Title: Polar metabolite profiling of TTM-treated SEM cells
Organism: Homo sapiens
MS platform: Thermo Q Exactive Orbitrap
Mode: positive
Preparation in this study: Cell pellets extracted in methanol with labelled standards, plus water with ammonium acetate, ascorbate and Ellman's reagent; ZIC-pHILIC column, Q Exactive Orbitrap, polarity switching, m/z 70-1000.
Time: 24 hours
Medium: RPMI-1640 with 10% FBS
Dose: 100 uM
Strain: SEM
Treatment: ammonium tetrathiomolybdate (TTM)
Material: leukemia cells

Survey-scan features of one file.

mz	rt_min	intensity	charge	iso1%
315.083	10.33	3.0e5	-	-
441.272	10.33	2.8e5	-	-
386.072	10.33	1.9e5	-	-
361.126	10.33	1.5e5	-	-
444.137	10.33	1.4e5	-	-
332.110	10.33	1.2e5	-	-
168.030	10.33	1.1e5	-	-
183.029	10.33	9.5e4	-	-
213.124	10.35	2.4e5	-	-
389.120	10.35	2.0e5	-	-
377.120	10.35	1.6e5	-	-
327.072	10.35	1.5e5	-	-
345.082	10.35	1.4e5	-	-
206.103	10.35	1.3e5	-	-
356.099	10.35	1.3e5	-	-
157.134	10.35	1.3e5	-	-
269.107	10.35	1.2e5	-	-
252.993	10.35	1.2e5	-	-
307.066	10.37	2.0e5	-	-
231.012	10.37	1.8e5	-	-
461.017	10.37	1.5e5	-	-
353.128	10.37	1.2e5	-	-
266.124	10.37	1.1e5	-	-
482.998	10.37	1.1e5	-	-
226.072	10.37	1.1e5	-	-
449.142	10.37	1.1e5	-	-
209.004	10.39	2.9e5	-	-
309.102	10.39	1.8e5	-	-
181.061	10.39	1.5e5	-	-
439.022	10.39	1.5e5	-	-
226.035	10.39	1.4e5	-	-
316.125	10.39	1.2e5	-	-
259.045	10.39	1.1e5	-	-
147.092	10.45	1.5e5	-	-
142.027	10.47	3.7e5	-	-
329.049	10.47	1.2e5	-	-
183.114	10.49	3.3e5	-	-
390.152	10.49	1.4e5	-	-
406.135	10.49	1.2e5	-	-
245.114	10.49	1.0e5	-	-
